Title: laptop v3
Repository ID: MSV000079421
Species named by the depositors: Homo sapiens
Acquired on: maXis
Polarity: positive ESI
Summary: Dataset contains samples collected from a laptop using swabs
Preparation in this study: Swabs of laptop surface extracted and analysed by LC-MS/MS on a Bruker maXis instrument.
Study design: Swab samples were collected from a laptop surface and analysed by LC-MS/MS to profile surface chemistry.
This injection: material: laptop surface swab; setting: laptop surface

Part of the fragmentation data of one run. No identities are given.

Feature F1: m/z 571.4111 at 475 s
ion at 173.152, 999; ion at 571.412, 905; ion at 117.090, 863; ion at 568.867, 807; ion at 569.378, 807; ion at 429.279, 660; ion at 568.365, 607; ion at 371.234, 578; ion at 445.308, 460; ion at 233.175, 439; ion at 289.237, 419; ion at 485.338, 413; ion at 317.172, 401; ion at 427.305, 398; ion at 255.158, 383; ion at 315.155, 377; ion at 185.132, 357; ion at 487.313, 333; ion at 369.257, 330; ion at 569.415, 324; ion at 115.112, 315; ion at 503.358, 304; ion at 509.352, 289; ion at 272.200, 274; ion at 312.216, 268; ion at 569.870, 268; ion at 329.223, 265; ion at 174.157, 248

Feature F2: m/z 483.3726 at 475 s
ion at 483.370, 999; ion at 137.066, 68; ion at 200.877, 66; ion at 167.104, 58; ion at 401.280, 55; ion at 458.030, 53; ion at 224.044, 52; ion at 359.251, 52; ion at 479.233, 50; ion at 55.010, 49; ion at 197.110, 49; ion at 306.714, 47; ion at 161.089, 46; ion at 209.121, 46; ion at 378.238, 46; ion at 135.119, 45; ion at 179.093, 45; ion at 202.124, 45; ion at 459.717, 45; ion at 307.679, 44; ion at 328.206, 40; ion at 481.367, 39; ion at 265.132, 37; ion at 276.969, 37; ion at 218.087, 36; ion at 231.099, 36; ion at 480.357, 36; ion at 271.192, 35

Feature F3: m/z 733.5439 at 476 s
ion at 733.545, 999; ion at 731.522, 14; ion at 379.787, 9; ion at 731.828, 9; ion at 226.954, 9; ion at 247.132, 9; ion at 395.232, 8; ion at 217.106, 8; ion at 664.463, 8; ion at 477.307, 8; ion at 154.070, 8; ion at 731.963, 7; ion at 489.355, 7; ion at 267.163, 7; ion at 281.192, 7; ion at 730.006, 7; ion at 393.309, 7; ion at 415.748, 7; ion at 689.492, 7; ion at 535.491, 6; ion at 702.979, 6; ion at 731.236, 6; ion at 642.385, 6; ion at 692.453, 6; ion at 712.426, 6; ion at 135.119, 6; ion at 479.342, 6; ion at 636.376, 6

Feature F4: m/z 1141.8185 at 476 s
ion at 1141.818, 999; ion at 1139.799, 22; ion at 226.956, 12; ion at 265.963, 9; ion at 618.451, 6; ion at 430.911, 6; ion at 1137.715, 6; ion at 158.964, 6; ion at 645.456, 6; ion at 1137.821, 6; ion at 1126.275, 6; ion at 1140.190, 5; ion at 241.760, 5

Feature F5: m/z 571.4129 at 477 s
ion at 173.153, 999; ion at 569.377, 542; ion at 231.196, 459; ion at 568.881, 459; ion at 315.159, 436; ion at 185.134, 417; ion at 429.279, 357; ion at 568.369, 357; ion at 311.222, 300; ion at 543.387, 300; ion at 568.426, 258; ion at 487.320, 244; ion at 115.112, 236; ion at 371.240, 229; ion at 427.300, 227; ion at 289.240, 223; ion at 117.092, 215; ion at 272.192, 215; ion at 317.175, 211; ion at 313.150, 204; ion at 312.226, 202; ion at 369.259, 200; ion at 387.279, 179; ion at 561.397, 171; ion at 233.171, 169; ion at 265.964, 165; ion at 174.158, 156; ion at 255.162, 150

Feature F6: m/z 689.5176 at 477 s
ion at 689.517, 999; ion at 687.497, 45; ion at 447.315, 12; ion at 361.232, 11; ion at 686.435, 11; ion at 407.247, 8; ion at 376.172, 6; ion at 347.795, 6; ion at 685.441, 6; ion at 687.126, 6; ion at 591.406, 6; ion at 686.940, 6; ion at 226.925, 5; ion at 231.066, 5; ion at 332.188, 5; ion at 582.393, 5; ion at 499.691, 5; ion at 549.440, 5; ion at 299.228, 5; ion at 478.237, 5; ion at 479.281, 5; ion at 520.840, 5; ion at 159.119, 5; ion at 417.229, 5; ion at 418.266, 5; ion at 534.382, 5

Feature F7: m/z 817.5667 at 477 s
ion at 817.567, 999; ion at 815.528, 206; ion at 815.572, 154; ion at 786.532, 106; ion at 787.049, 93; ion at 317.148, 89; ion at 561.396, 83; ion at 645.407, 83; ion at 673.458, 76; ion at 814.865, 74; ion at 307.157, 73; ion at 813.559, 71; ion at 275.888, 68; ion at 617.392, 68; ion at 787.598, 65; ion at 319.155, 64; ion at 746.501, 64; ion at 814.640, 64; ion at 611.394, 63; ion at 816.014, 63; ion at 814.515, 61; ion at 604.887, 60; ion at 699.451, 60; ion at 344.828, 59; ion at 797.570, 58; ion at 226.952, 56; ion at 262.223, 56; ion at 597.894, 56

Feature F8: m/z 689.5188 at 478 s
ion at 689.518, 999; ion at 687.499, 35; ion at 361.231, 13; ion at 687.596, 10; ion at 435.275, 9; ion at 655.433, 9; ion at 685.465, 8; ion at 686.442, 8; ion at 410.225, 8; ion at 655.454, 7; ion at 433.214, 7; ion at 437.242, 7; ion at 335.209, 7; ion at 589.301, 6; ion at 289.096, 6; ion at 486.154, 6; ion at 686.490, 6; ion at 209.115, 6; ion at 617.397, 6; ion at 686.590, 6; ion at 105.071, 6; ion at 215.128, 6; ion at 406.243, 6; ion at 249.109, 6; ion at 385.654, 6; ion at 430.256, 6; ion at 471.798, 6; ion at 579.873, 6

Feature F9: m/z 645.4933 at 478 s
ion at 645.492, 999; ion at 643.477, 244; ion at 357.274, 19; ion at 347.228, 16; ion at 373.257, 10; ion at 508.406, 10; ion at 361.207, 9; ion at 217.008, 9; ion at 261.160, 9; ion at 387.208, 8; ion at 504.828, 8; ion at 591.386, 8; ion at 643.748, 8; ion at 294.142, 8; ion at 573.388, 8; ion at 474.787, 8; ion at 318.836, 8; ion at 349.244, 8; ion at 642.428, 8; ion at 304.226, 8; ion at 356.220, 8; ion at 444.317, 8; ion at 554.856, 8; ion at 583.897, 8; ion at 642.083, 8; ion at 327.318, 7; ion at 618.664, 7; ion at 582.893, 7

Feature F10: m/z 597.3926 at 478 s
ion at 597.391, 999; ion at 594.407, 301; ion at 595.400, 200; ion at 593.402, 89; ion at 533.389, 88; ion at 345.201, 79; ion at 395.217, 59; ion at 226.944, 58; ion at 226.951, 56; ion at 481.376, 50; ion at 343.224, 48; ion at 411.369, 46; ion at 595.772, 42; ion at 392.104, 41; ion at 549.432, 40; ion at 448.337, 37; ion at 577.715, 37; ion at 595.132, 37; ion at 594.720, 36; ion at 219.093, 35; ion at 383.291, 35; ion at 560.872, 35; ion at 579.686, 35; ion at 595.530, 35; ion at 47.042, 34; ion at 567.902, 34; ion at 594.574, 34; ion at 561.399, 33

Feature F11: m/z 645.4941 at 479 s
ion at 645.494, 999; ion at 643.476, 130; ion at 643.561, 20; ion at 347.194, 11; ion at 333.200, 9; ion at 642.450, 9; ion at 317.172, 9; ion at 402.236, 9; ion at 155.077, 8; ion at 619.744, 8; ion at 348.220, 7; ion at 558.657, 7; ion at 287.213, 7; ion at 642.924, 7; ion at 182.124, 7; ion at 449.062, 7; ion at 146.112, 6; ion at 389.259, 6; ion at 547.350, 6; ion at 610.403, 6; ion at 590.407, 6; ion at 319.164, 6; ion at 389.225, 6; ion at 567.401, 6; ion at 640.075, 6; ion at 158.100, 6; ion at 361.212, 6; ion at 582.902, 6

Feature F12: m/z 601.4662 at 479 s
ion at 601.467, 999; ion at 345.208, 42; ion at 599.457, 32; ion at 598.394, 23; ion at 317.183, 21; ion at 533.384, 17; ion at 597.902, 17; ion at 598.902, 16; ion at 303.188, 14; ion at 262.159, 13; ion at 93.065, 12; ion at 517.289, 11; ion at 598.471, 11; ion at 523.322, 11; ion at 313.262, 11; ion at 231.115, 11; ion at 540.173, 11; ion at 599.268, 11; ion at 434.879, 10; ion at 562.353, 10; ion at 515.358, 10; ion at 346.219, 10; ion at 201.205, 10; ion at 331.154, 10; ion at 382.723, 10; ion at 397.212, 10; ion at 532.771, 10; ion at 556.423, 10

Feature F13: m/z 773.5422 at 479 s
ion at 773.539, 999; ion at 519.297, 89; ion at 771.531, 81; ion at 309.182, 66; ion at 226.956, 63; ion at 489.318, 58; ion at 583.420, 51; ion at 108.915, 47; ion at 389.271, 46; ion at 335.200, 44; ion at 770.837, 44; ion at 563.363, 43; ion at 743.057, 41; ion at 272.255, 40; ion at 373.367, 40; ion at 658.835, 39; ion at 743.518, 39; ion at 434.273, 38; ion at 457.331, 38; ion at 466.316, 38; ion at 499.270, 38; ion at 758.980, 38; ion at 320.380, 38; ion at 235.156, 37; ion at 534.375, 37; ion at 749.777, 37; ion at 503.315, 36; ion at 763.446, 36

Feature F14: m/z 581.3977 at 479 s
ion at 581.397, 999; ion at 579.423, 124; ion at 578.420, 68; ion at 579.854, 48

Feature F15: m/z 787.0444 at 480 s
ion at 787.044, 999; ion at 785.537, 222; ion at 750.489, 75; ion at 184.079, 62; ion at 721.503, 51; ion at 783.550, 50; ion at 783.588, 48; ion at 784.585, 45; ion at 784.450, 42; ion at 783.823, 38; ion at 784.528, 37; ion at 784.510, 36; ion at 785.036, 32; ion at 267.170, 31; ion at 307.161, 29; ion at 717.476, 29; ion at 719.492, 29; ion at 251.094, 28; ion at 718.511, 28; ion at 186.131, 27; ion at 745.474, 27; ion at 751.020, 27; ion at 783.496, 27; ion at 247.136, 27; ion at 720.503, 27; ion at 221.975, 26; ion at 582.217, 26; ion at 758.487, 26

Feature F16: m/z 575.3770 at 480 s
ion at 575.379, 999; ion at 573.412, 231; ion at 317.176, 71; ion at 223.133, 57; ion at 295.160, 48; ion at 381.149, 48; ion at 301.213, 45; ion at 509.378, 44; ion at 295.717, 42; ion at 191.039, 42; ion at 429.298, 41; ion at 405.314, 40; ion at 557.688, 40; ion at 394.337, 40; ion at 421.326, 40; ion at 538.861, 40; ion at 173.169, 39; ion at 417.267, 38; ion at 489.348, 38; ion at 243.182, 37; ion at 443.297, 37; ion at 301.030, 36; ion at 541.352, 36; ion at 319.191, 35; ion at 383.202, 35; ion at 572.875, 35

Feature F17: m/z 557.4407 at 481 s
ion at 557.441, 999; ion at 555.426, 57; ion at 528.402, 17; ion at 129.068, 14; ion at 210.770, 14; ion at 271.239, 13; ion at 303.161, 13; ion at 479.340, 13; ion at 310.250, 13; ion at 155.826, 12; ion at 304.355, 12; ion at 554.341, 12; ion at 554.553, 12; ion at 555.354, 12; ion at 294.173, 12; ion at 555.710, 12; ion at 279.149, 12; ion at 318.194, 12; ion at 447.341, 12; ion at 457.334, 12; ion at 474.142, 12; ion at 513.020, 12; ion at 132.985, 11; ion at 149.130, 11; ion at 161.036, 11; ion at 482.781, 11; ion at 148.001, 11; ion at 227.949, 11

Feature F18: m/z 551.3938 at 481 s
ion at 551.393, 999; ion at 549.430, 117; ion at 549.413, 71; ion at 313.284, 62; ion at 241.134, 60; ion at 379.261, 59; ion at 119.080, 58; ion at 151.050, 58; ion at 314.281, 58; ion at 298.349, 57; ion at 381.258, 57; ion at 548.409, 57; ion at 199.089, 54; ion at 164.086, 53; ion at 445.362, 51; ion at 500.193, 51; ion at 145.114, 50; ion at 433.238, 50; ion at 153.047, 49; ion at 240.138, 49; ion at 263.126, 49; ion at 221.123, 48; ion at 298.112, 47; ion at 150.137, 46; ion at 366.121, 46; ion at 409.432, 46; ion at 507.352, 46; ion at 223.084, 45

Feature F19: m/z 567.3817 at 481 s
ion at 567.382, 999; ion at 565.411, 169; ion at 226.953, 141; ion at 158.964, 120; ion at 544.377, 48; ion at 300.686, 36; ion at 429.297, 36; ion at 501.361, 36; ion at 508.329, 34; ion at 565.685, 33; ion at 564.430, 33; ion at 485.383, 32; ion at 537.385, 32; ion at 544.881, 32; ion at 262.163, 31; ion at 538.349, 30; ion at 273.201, 30; ion at 511.364, 29; ion at 217.122, 29; ion at 362.928, 29; ion at 435.177, 29; ion at 531.361, 28; ion at 544.934, 28; ion at 158.836, 28; ion at 502.269, 28; ion at 170.091, 27; ion at 177.146, 27; ion at 371.165, 27

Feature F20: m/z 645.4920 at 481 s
ion at 645.492, 999; ion at 643.472, 449; ion at 611.430, 195; ion at 387.211, 86; ion at 347.223, 74; ion at 561.380, 69; ion at 642.455, 65; ion at 411.301, 59; ion at 625.055, 59; ion at 384.351, 58; ion at 643.547, 56; ion at 612.493, 53; ion at 643.990, 53; ion at 227.082, 52; ion at 590.906, 52; ion at 304.983, 51; ion at 335.219, 51; ion at 575.439, 50; ion at 595.725, 50; ion at 610.418, 50; ion at 386.197, 49; ion at 559.433, 49; ion at 472.187, 48; ion at 489.264, 48; ion at 499.371, 48; ion at 581.903, 48; ion at 612.425, 48; ion at 219.066, 47

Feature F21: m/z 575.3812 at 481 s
ion at 575.385, 999; ion at 573.414, 790; ion at 572.406, 256; ion at 317.178, 251; ion at 318.175, 183; ion at 531.341, 183; ion at 572.442, 178; ion at 572.509, 160; ion at 136.085, 154; ion at 237.881, 146; ion at 129.989, 144; ion at 185.094, 139; ion at 309.197, 139; ion at 147.119, 136; ion at 279.189, 136; ion at 542.681, 136; ion at 545.377, 136; ion at 203.190, 133; ion at 444.292, 133; ion at 552.027, 133; ion at 345.250, 131; ion at 526.333, 131; ion at 237.093, 128; ion at 305.164, 128; ion at 155.111, 125; ion at 161.098, 125; ion at 227.238, 125; ion at 321.138, 125

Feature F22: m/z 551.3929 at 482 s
ion at 551.391, 999; ion at 239.126, 332; ion at 549.426, 217; ion at 240.126, 134; ion at 425.359, 122; ion at 295.151, 117; ion at 313.278, 111; ion at 285.281, 98; ion at 121.120, 96; ion at 107.084, 93; ion at 265.852, 90; ion at 170.074, 84; ion at 123.053, 82; ion at 548.406, 78; ion at 349.154, 76; ion at 91.056, 75; ion at 92.056, 75; ion at 159.079, 75; ion at 496.237, 73; ion at 149.125, 72; ion at 373.227, 72; ion at 95.055, 69; ion at 372.318, 69; ion at 480.292, 69; ion at 97.068, 67; ion at 229.199, 67; ion at 161.122, 66; ion at 256.160, 66

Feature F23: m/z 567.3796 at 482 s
ion at 567.378, 999; ion at 565.409, 155; ion at 158.963, 125; ion at 531.338, 89; ion at 226.951, 82; ion at 545.393, 69; ion at 532.357, 67; ion at 480.327, 54; ion at 564.423, 39; ion at 95.086, 39; ion at 205.985, 36; ion at 175.132, 35; ion at 544.378, 34; ion at 546.665, 34; ion at 534.364, 33; ion at 289.140, 32; ion at 467.844, 32; ion at 159.968, 32; ion at 265.962, 31; ion at 370.742, 31; ion at 97.099, 31; ion at 428.350, 31; ion at 283.293, 30; ion at 295.217, 30; ion at 465.361, 30; ion at 315.161, 29; ion at 414.314, 29; ion at 485.374, 29

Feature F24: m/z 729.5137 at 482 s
ion at 729.510, 999; ion at 727.482, 149; ion at 686.431, 79; ion at 727.984, 75; ion at 697.448, 66; ion at 432.285, 62; ion at 685.425, 61; ion at 687.472, 58; ion at 501.292, 57; ion at 726.485, 52; ion at 233.078, 48; ion at 263.254, 47; ion at 401.221, 47; ion at 726.975, 47; ion at 445.254, 46; ion at 698.446, 44; ion at 402.241, 42; ion at 725.489, 42; ion at 149.091, 42; ion at 165.088, 42; ion at 414.314, 42; ion at 503.278, 42; ion at 662.479, 42; ion at 244.122, 40; ion at 501.330, 40; ion at 415.273, 38; ion at 501.415, 38; ion at 634.721, 38

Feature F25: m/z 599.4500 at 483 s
ion at 599.448, 999; ion at 345.202, 218; ion at 597.428, 158; ion at 567.399, 70; ion at 595.908, 68; ion at 317.178, 64; ion at 357.203, 51; ion at 569.323, 51; ion at 271.212, 50; ion at 485.334, 50; ion at 571.703, 48; ion at 173.162, 47; ion at 233.117, 47; ion at 423.458, 47; ion at 552.188, 47; ion at 568.408, 47; ion at 596.920, 46; ion at 397.298, 45; ion at 399.267, 45; ion at 466.796, 43; ion at 451.977, 42; ion at 564.126, 42; ion at 594.694, 42; ion at 172.072, 41; ion at 313.208, 41; ion at 380.717, 41; ion at 395.276, 41; ion at 597.883, 40

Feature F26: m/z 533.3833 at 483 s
ion at 533.383, 999; ion at 531.362, 720; ion at 531.863, 256; ion at 275.120, 118; ion at 99.075, 115; ion at 531.696, 113; ion at 277.132, 111; ion at 282.300, 111; ion at 104.853, 105; ion at 124.074, 105; ion at 180.993, 105; ion at 251.131, 103; ion at 445.322, 101; ion at 276.169, 97; ion at 373.235, 97; ion at 159.865, 90; ion at 163.109, 90; ion at 276.136, 90; ion at 474.386, 86; ion at 268.800, 84; ion at 423.339, 84; ion at 501.272, 84; ion at 315.288, 82; ion at 95.086, 80; ion at 203.030, 80; ion at 249.118, 80; ion at 305.059, 80; ion at 415.330, 80

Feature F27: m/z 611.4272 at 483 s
ion at 611.427, 999; ion at 609.434, 14; ion at 582.401, 13; ion at 608.917, 9; ion at 401.281, 7; ion at 609.899, 7; ion at 609.727, 7; ion at 530.415, 7; ion at 541.389, 6; ion at 230.155, 6; ion at 149.140, 6; ion at 592.046, 6; ion at 151.080, 6; ion at 412.367, 6; ion at 572.170, 6; ion at 576.913, 5; ion at 576.384, 5; ion at 605.735, 5

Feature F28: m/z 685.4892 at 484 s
ion at 685.487, 999; ion at 431.280, 84; ion at 683.481, 74; ion at 361.242, 65; ion at 361.282, 51; ion at 401.225, 49; ion at 619.407, 48; ion at 267.157, 43; ion at 403.257, 42; ion at 654.441, 41; ion at 635.440, 37; ion at 609.372, 35; ion at 237.072, 34; ion at 259.174, 33; ion at 320.725, 33; ion at 362.234, 33; ion at 433.261, 33; ion at 351.224, 33; ion at 460.319, 33; ion at 664.379, 32; ion at 407.764, 31; ion at 429.281, 31; ion at 432.267, 31; ion at 611.440, 31; ion at 683.950, 31; ion at 623.457, 31; ion at 642.426, 31; ion at 171.798, 30

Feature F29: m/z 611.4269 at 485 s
ion at 611.427, 999; ion at 610.406, 14; ion at 610.910, 9

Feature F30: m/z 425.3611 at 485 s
ion at 425.363, 999; ion at 197.136, 80; ion at 175.116, 70; ion at 95.087, 61; ion at 121.066, 59; ion at 173.132, 59; ion at 149.134, 51; ion at 235.125, 48; ion at 109.106, 47; ion at 133.104, 47; ion at 111.094, 44; ion at 287.985, 43; ion at 161.139, 42; ion at 107.043, 41; ion at 157.106, 41; ion at 221.125, 40; ion at 155.076, 39; ion at 121.100, 38; ion at 161.094, 38; ion at 281.836, 38; ion at 124.119, 35; ion at 405.009, 35; ion at 357.143, 34; ion at 163.150, 34; ion at 177.169, 34; ion at 211.151, 34; ion at 145.097, 33; ion at 411.360, 33
